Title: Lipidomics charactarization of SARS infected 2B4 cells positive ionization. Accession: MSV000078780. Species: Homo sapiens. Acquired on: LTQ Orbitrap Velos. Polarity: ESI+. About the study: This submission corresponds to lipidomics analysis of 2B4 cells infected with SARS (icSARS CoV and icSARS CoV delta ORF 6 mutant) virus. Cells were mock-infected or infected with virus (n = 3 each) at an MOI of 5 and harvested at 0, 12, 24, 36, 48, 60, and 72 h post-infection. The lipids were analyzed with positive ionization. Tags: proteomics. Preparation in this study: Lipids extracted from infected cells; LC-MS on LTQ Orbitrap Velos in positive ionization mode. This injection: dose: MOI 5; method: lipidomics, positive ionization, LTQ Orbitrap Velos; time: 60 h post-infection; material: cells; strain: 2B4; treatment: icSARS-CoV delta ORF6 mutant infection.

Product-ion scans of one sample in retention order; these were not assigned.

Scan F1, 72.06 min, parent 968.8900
951.8926[100]
950.7878[20]
619.6649[12]
620.6821[12]
621.6855[10]
669.7433[9]
684.6407[8]
659.7275[7]
884.5417[5]
641.7119[5]
640.5519[5]
628.7314[5]
687.5552[5]
933.9568[4]

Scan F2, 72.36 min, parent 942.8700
925.9797[100]
659.5737[33]
924.9891[21]
660.6250[20]
632.4373[14]
615.6310[13]
631.5065[13]
841.9305[11]
640.6865[11]
593.6272[11]
594.6786[10]
907.7528[9]
595.6953[9]
596.6311[8]

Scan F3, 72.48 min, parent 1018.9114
673.6564[100]
1001.8556[55]
719.7278[12]
651.4343[5]
933.5587[4]
738.6723[3]
735.8021[3]
736.7172[3]
649.5610[2]
934.4896[2]

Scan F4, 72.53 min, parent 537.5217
520.1835[100]
281.2000[66]
521.1829[35]
504.1933[31]
519.3613[26]
225.2044[23]
297.3245[20]
282.1628[15]
263.2478[12]
141.1088[12]
155.0683[9]
239.1779[8]
123.0787[8]
99.0906[8]

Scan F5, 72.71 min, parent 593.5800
309.2765[100]
584.9256[87]
585.5740[59]
310.2827[52]
575.6260[48]
155.0396[42]
197.1699[33]
253.2438[33]
169.1471[31]
291.3617[29]
337.4097[28]
183.2258[27]
324.3268[26]
239.2509[25]

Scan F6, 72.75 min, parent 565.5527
309.2902[100]
253.2024[46]
297.2520[34]
291.3266[31]
169.1284[28]
183.1483[25]
281.2278[25]
141.0977[23]
197.1894[21]
155.1892[20]
239.2156[19]
127.1626[16]
113.1318[11]
325.3973[9]

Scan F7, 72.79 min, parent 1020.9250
1003.9545[100]
673.7052[36]
721.7139[14]
663.6495[11]
935.7177[6]
651.5540[5]
675.6665[5]
719.9645[3]
674.7003[3]
735.7022[2]
985.9685[2]

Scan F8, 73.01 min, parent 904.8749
605.5837[100]
603.5591[55]
887.8360[30]
577.6473[20]
604.5526[15]
631.7359[15]
606.4815[4]
633.7668[3]
607.6027[3]
645.5375[2]

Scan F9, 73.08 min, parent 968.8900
952.0032[100]
951.2606[50]
910.3115[27]
622.6772[25]
593.7223[23]
621.7405[21]
647.8579[18]
623.7170[18]
712.2781[17]
684.6804[15]
832.7986[13]
934.0424[13]
741.4539[12]
884.9632[12]

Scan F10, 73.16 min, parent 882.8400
581.5871[100]
580.5787[92]
609.6142[38]
608.6071[29]
579.5843[28]
607.5997[7]
552.5291[6]
553.5518[5]

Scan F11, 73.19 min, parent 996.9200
980.0186[100]
978.7928[19]
649.8082[17]
648.7693[10]
668.3596[10]
723.7864[8]
647.7698[6]
669.5325[6]
911.9771[5]
515.4424[5]
695.7463[4]
628.7971[4]
657.6551[4]
697.7195[4]

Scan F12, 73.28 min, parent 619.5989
363.3592[100]
345.3364[44]
391.4059[40]
373.3906[23]
233.2035[7]
281.2160[6]
337.3577[6]
219.2395[6]
151.1001[6]
297.3224[5]
261.2795[5]
205.2314[5]
247.1898[5]
275.2304[5]

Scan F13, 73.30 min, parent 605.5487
605.5526[100]
265.2003[40]
267.2249[17]
321.2798[12]
247.2000[9]
531.5940[9]
266.1913[5]
293.3368[4]
549.5547[4]
341.3043[4]
349.4010[3]
135.0643[3]
137.1441[3]
151.1471[3]

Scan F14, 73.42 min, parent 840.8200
567.6264[100]
566.5861[81]
655.5988[66]
781.7660[32]
823.7963[28]
565.6318[28]
822.9833[22]
235.9809[20]
782.7950[17]
553.5712[16]
580.6802[15]
539.6326[14]
725.7850[13]
559.5774[12]

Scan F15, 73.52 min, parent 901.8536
645.6613[100]
619.6147[67]
647.6925[35]
673.7233[16]
603.6916[10]
577.5703[9]
884.9490[9]
549.5809[7]
617.7667[6]
602.6454[6]
884.1268[5]
563.6970[5]
866.8986[5]
659.7194[4]

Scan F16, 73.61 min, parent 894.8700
621.6855[100]
593.6519[78]
607.6834[55]
565.5607[38]
877.9083[34]
551.5291[34]
635.6207[28]
579.5989[20]
620.7443[17]
549.5706[15]
809.5620[15]
877.2555[12]
649.7388[11]
619.7060[11]

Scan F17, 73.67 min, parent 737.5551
263.2832[100]
719.7410[58]
663.5147[46]
613.6287[29]
601.5847[25]
475.3149[20]
608.3735[17]
184.1667[16]
720.6552[16]
694.5248[15]
451.3615[15]
455.3441[15]
186.0507[14]
313.2571[13]

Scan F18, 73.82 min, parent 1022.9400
1005.9501[100]
675.8001[21]
676.7437[21]
677.8186[17]
749.7574[12]
1006.7514[11]
937.8138[7]
653.6232[5]
637.4758[5]
737.7062[4]
721.8403[4]
921.5886[4]
627.5573[4]
565.7316[3]

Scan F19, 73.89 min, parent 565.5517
309.2657[100]
281.2312[58]
291.2474[36]
253.2369[35]
169.1224[32]
155.1442[24]
183.1388[23]
297.2595[22]
141.1852[21]
547.5198[19]
239.2407[18]
225.1817[18]
267.2930[16]
263.2700[15]

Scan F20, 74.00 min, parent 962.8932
689.6900[100]
577.5441[82]
663.6652[76]
661.6579[29]
579.5494[20]
551.5172[17]
946.0140[13]
605.5669[9]
717.7560[4]
549.5125[4]
635.6862[4]
607.6027[3]
633.6884[3]

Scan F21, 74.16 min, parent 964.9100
691.7035[100]
665.6633[87]
578.5529[77]
579.5328[69]
664.6790[66]
690.6833[62]
663.6575[62]
662.7503[34]
947.9183[29]
577.5703[27]
580.5996[20]
689.6804[17]
581.5632[16]
606.6613[16]

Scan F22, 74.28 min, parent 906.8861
605.6849[100]
607.6606[45]
606.6306[41]
577.6662[30]
633.7104[30]
647.5532[26]
604.7639[23]
889.9718[22]
579.6063[20]
625.5635[19]
889.0578[15]
847.8020[8]
551.6459[7]
632.5898[6]

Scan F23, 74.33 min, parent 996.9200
979.8026[100]
649.7489[65]
723.6448[13]
911.8769[10]
737.8668[9]
639.6429[9]
980.6708[9]
745.6491[8]
675.5795[8]
694.8472[8]
611.5076[7]
651.7780[7]
713.4018[6]
631.6153[5]

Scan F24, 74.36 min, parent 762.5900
184.0111[100]
184.9915[25]
577.6331[15]
186.0198[13]
621.5376[4]
378.3751[4]
744.4661[3]
524.5762[2]
745.5152[2]

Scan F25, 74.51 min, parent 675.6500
393.3995[100]
392.3579[91]
391.4754[84]
373.4077[65]
374.3962[58]
419.5035[54]
375.4215[42]
401.4714[28]
657.5735[28]
365.3659[18]
307.3205[18]
184.0974[17]
337.3255[11]
211.2323[11]

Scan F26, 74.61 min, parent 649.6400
392.4247[100]
393.4036[63]
374.4566[61]
375.4283[34]
391.4255[34]
631.7070[31]
632.6351[26]
373.3318[24]
339.3720[11]
593.4489[8]
304.3758[7]
151.1920[6]
633.5157[6]
519.2285[5]

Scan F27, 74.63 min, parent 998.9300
981.9041[100]
671.0526[23]
650.8471[21]
671.7343[18]
651.7645[15]
670.0913[13]
674.6298[12]
980.3787[12]
647.9091[11]
962.8583[11]
654.6140[11]
713.8064[11]
649.7418[10]
897.2741[10]

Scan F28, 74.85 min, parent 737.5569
263.2908[100]
663.6005[56]
719.6243[42]
613.5939[29]
475.3241[27]
519.3829[26]
720.6570[23]
249.2184[18]
301.2159[18]
186.2382[16]
655.3007[15]
451.4828[15]
702.6691[13]
608.4068[11]

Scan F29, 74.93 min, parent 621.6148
365.3375[100]
239.1944[62]
347.3736[52]
297.3409[49]
309.3361[41]
183.2193[35]
155.1730[35]
211.2326[26]
603.5829[24]
197.1857[23]
225.2215[23]
604.5460[19]
141.1146[19]
337.3907[16]

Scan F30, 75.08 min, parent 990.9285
691.6964[100]
605.5858[83]
577.5440[79]
717.7031[78]
689.6696[74]
663.6700[22]
973.9568[17]
579.5538[9]
607.6623[4]
661.6755[4]
690.3146[4]
633.6656[3]
635.5630[2]

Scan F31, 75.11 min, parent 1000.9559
701.7367[100]
672.0760[60]
983.7570[60]
617.6902[29]
982.8362[29]
701.0124[28]
982.2100[24]
697.6215[23]
589.6299[20]
715.8879[18]
984.3901[17]
603.5573[17]
659.2448[17]
309.2483[17]

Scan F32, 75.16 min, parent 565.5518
309.3817[100]
253.2912[56]
547.5276[48]
281.3336[48]
291.2930[46]
297.3129[41]
183.1601[30]
548.4014[27]
141.1511[27]
239.2544[25]
169.2124[23]
127.1415[22]
327.3308[16]
282.2862[16]

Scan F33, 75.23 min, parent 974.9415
974.9361[100]
675.7001[36]
957.9236[27]
701.7147[23]
647.7554[13]
956.8605[11]
854.8297[10]
589.5392[10]
931.4393[10]
692.6960[9]
703.7888[9]
655.6437[8]
650.8544[8]
379.0247[8]

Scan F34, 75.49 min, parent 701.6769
419.4988[100]
391.4291[47]
373.4203[32]
684.5364[15]
683.7241[13]
184.0537[10]
364.3552[6]
233.2847[6]
349.3792[6]
193.1729[5]
219.2324[5]
331.3182[4]
685.5285[4]
537.6298[4]

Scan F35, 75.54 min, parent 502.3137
485.3524[100]
484.4593[15]
361.3439[11]
264.2840[7]
443.1422[4]
459.2677[3]
415.2121[3]
425.2383[3]
442.3423[3]
417.4657[3]
460.3446[2]
371.3384[2]
440.7885[2]
300.0861[2]

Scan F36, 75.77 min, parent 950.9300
677.6967[100]
551.4756[39]
565.5729[28]
605.6350[24]
933.8807[19]
691.7455[19]
649.7158[15]
695.7833[11]
669.6001[10]
865.5612[9]
679.7507[7]
651.6565[6]
593.6805[5]
692.5834[5]

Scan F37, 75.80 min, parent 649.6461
393.3891[100]
337.4132[88]
211.2139[66]
631.7122[65]
239.2081[63]
632.6945[40]
169.1729[38]
183.1499[36]
253.2488[35]
297.3612[34]
197.1554[31]
225.2525[30]
392.4506[22]
593.4905[21]

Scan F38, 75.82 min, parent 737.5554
263.2627[100]
663.5627[44]
720.6303[32]
719.7203[31]
702.4057[16]
301.2808[14]
601.5505[14]
591.7841[12]
613.5682[11]
602.4570[10]
498.8259[9]
513.3830[9]
477.3389[8]
630.7434[7]

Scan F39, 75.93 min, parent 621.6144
365.3513[100]
347.3692[64]
309.2760[49]
297.3295[42]
211.2607[37]
239.1919[37]
197.1369[35]
169.1246[31]
183.1564[25]
225.2203[25]
155.1373[24]
603.5960[23]
253.3025[18]
141.1681[16]

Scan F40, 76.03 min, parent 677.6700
617.5327[100]
660.6384[96]
659.7850[88]
392.4105[82]
621.5261[76]
184.0571[71]
374.4331[40]
661.5482[39]
375.4171[34]
421.4669[32]
420.4563[32]
394.4362[30]
391.4175[29]
376.4302[24]

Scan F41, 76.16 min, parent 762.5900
184.0343[100]
185.0163[20]
577.5687[13]
186.0325[10]
762.5829[7]
378.3000[6]
621.6358[5]
744.4270[4]
745.6884[4]
719.5903[3]
727.6121[2]

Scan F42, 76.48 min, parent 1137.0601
863.8354[100]
862.8490[50]
835.8214[29]
834.8003[20]
861.9302[9]
833.9719[5]

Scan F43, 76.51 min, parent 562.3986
544.5753[100]
545.3965[63]
438.4171[33]
280.3387[30]
535.1660[26]
277.3075[21]
526.6858[21]
502.3862[18]
421.4821[17]
518.9294[15]
426.9388[14]
554.3563[14]
517.6129[13]
256.3209[13]

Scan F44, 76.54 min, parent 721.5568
183.9996[100]
595.4420[48]
606.3716[45]
185.0261[32]
661.4287[28]
704.4991[17]
703.7236[11]
580.5565[10]
597.5709[9]
596.3451[7]
465.4390[6]
594.7438[4]
481.4722[4]
581.7429[4]

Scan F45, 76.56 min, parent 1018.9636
717.6844[100]
605.5732[77]
633.6021[75]
689.7213[74]
719.8120[68]
661.7070[40]
607.6448[28]
635.6704[23]
691.6664[15]
745.7575[15]
933.6653[13]
663.6566[13]
1002.0164[11]
579.5521[10]

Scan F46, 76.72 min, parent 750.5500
364.2439[100]
390.3338[67]
387.2474[39]
732.5679[31]
392.2429[27]
609.5465[14]
707.5049[10]
361.3044[10]
359.3417[7]
626.5790[7]
365.2584[7]
386.3594[4]
184.1207[3]
387.8864[2]

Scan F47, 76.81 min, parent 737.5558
263.2816[100]
719.6537[41]
663.5192[33]
591.5980[31]
519.3507[24]
475.3922[21]
613.5016[20]
664.4839[16]
184.0224[14]
596.5672[13]
720.6431[13]
681.4467[12]
611.4415[12]
601.4534[11]

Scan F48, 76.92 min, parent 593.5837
585.1064[100]
309.2909[51]
576.3267[38]
575.5219[36]
577.1735[35]
337.3694[32]
141.0339[25]
459.0431[20]
183.2048[19]
310.3208[16]
325.4053[16]
211.2427[15]
239.2493[14]
169.2011[14]

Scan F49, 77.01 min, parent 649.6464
393.3653[100]
375.4104[92]
297.3397[52]
631.6165[50]
337.3952[47]
239.2436[40]
197.1670[38]
632.6630[36]
169.2179[36]
253.2731[34]
211.1820[33]
225.2233[31]
155.1660[25]
281.2784[18]

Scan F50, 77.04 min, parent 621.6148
603.4875[100]
604.4875[87]
309.3643[83]
325.3371[76]
291.3023[69]
169.1603[67]
183.2086[58]
197.1180[51]
365.3625[50]
577.3104[46]
141.0398[36]
337.3145[32]
562.1808[30]
225.1994[30]

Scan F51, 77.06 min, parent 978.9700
565.5838[100]
705.8746[69]
677.9224[67]
961.9286[47]
701.9626[38]
820.0967[31]
691.7629[30]
651.7094[29]
679.1833[27]
579.7205[20]
648.7275[19]
645.6661[18]
633.7079[17]
579.1045[17]

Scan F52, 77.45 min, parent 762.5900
184.0133[100]
184.9889[32]
577.6000[14]
621.6521[10]
186.0153[7]
744.6953[6]
378.3876[6]
719.5732[5]
506.5124[2]

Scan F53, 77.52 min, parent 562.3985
544.5955[100]
545.4776[35]
326.3006[18]
279.2979[14]
419.4785[12]
337.3486[10]
247.2679[10]
418.3939[10]
502.2793[10]
298.3452[9]
271.2332[9]
280.2136[9]
475.3164[8]
237.2451[8]

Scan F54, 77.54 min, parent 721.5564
184.0311[100]
595.4828[64]
704.5110[61]
606.5663[47]
661.5452[42]
185.0677[23]
597.5598[17]
580.6062[11]
576.9628[5]
469.4096[4]
511.5325[4]
596.5445[3]
549.4344[3]
592.5097[3]

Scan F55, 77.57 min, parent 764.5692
623.5521[100]
746.5638[19]
184.0203[19]
378.3932[19]
493.5195[16]
521.5204[16]
747.8392[15]
705.5236[14]
507.5487[11]
387.4142[11]
185.0810[9]
706.7822[8]
547.5774[6]
624.3404[6]

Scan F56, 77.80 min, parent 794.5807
653.6061[100]
184.0350[92]
523.4854[61]
735.6222[47]
521.5623[31]
549.6021[21]
495.5552[19]
537.6189[17]
535.5621[14]
614.7318[11]
777.8138[9]
551.5699[9]
459.3232[7]
522.5421[7]

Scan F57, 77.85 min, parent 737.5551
663.5103[100]
263.2590[86]
719.6702[77]
613.5023[63]
519.3693[42]
591.5709[35]
475.4352[33]
601.5104[32]
265.2632[27]
583.5948[23]
681.4472[22]
677.5084[22]
547.5931[20]
343.4069[18]

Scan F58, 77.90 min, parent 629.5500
341.2719[100]
342.2765[36]
343.2892[24]
345.2831[23]
271.1944[11]
611.5554[6]
289.2147[6]
267.1974[5]
612.5723[5]
161.0587[4]
264.2643[4]
189.1367[3]
201.1323[3]
203.1654[3]

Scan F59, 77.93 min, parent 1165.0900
891.8942[100]
863.8447[79]
862.8464[60]
890.8545[50]
861.8671[9]
889.8998[9]

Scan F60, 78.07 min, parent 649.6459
631.6968[100]
309.3352[66]
632.6119[65]
365.3458[58]
325.3467[32]
393.3546[30]
239.2303[27]
183.1932[25]
155.1040[24]
225.2761[24]
169.1212[22]
593.4566[20]
197.1913[20]
211.2536[18]
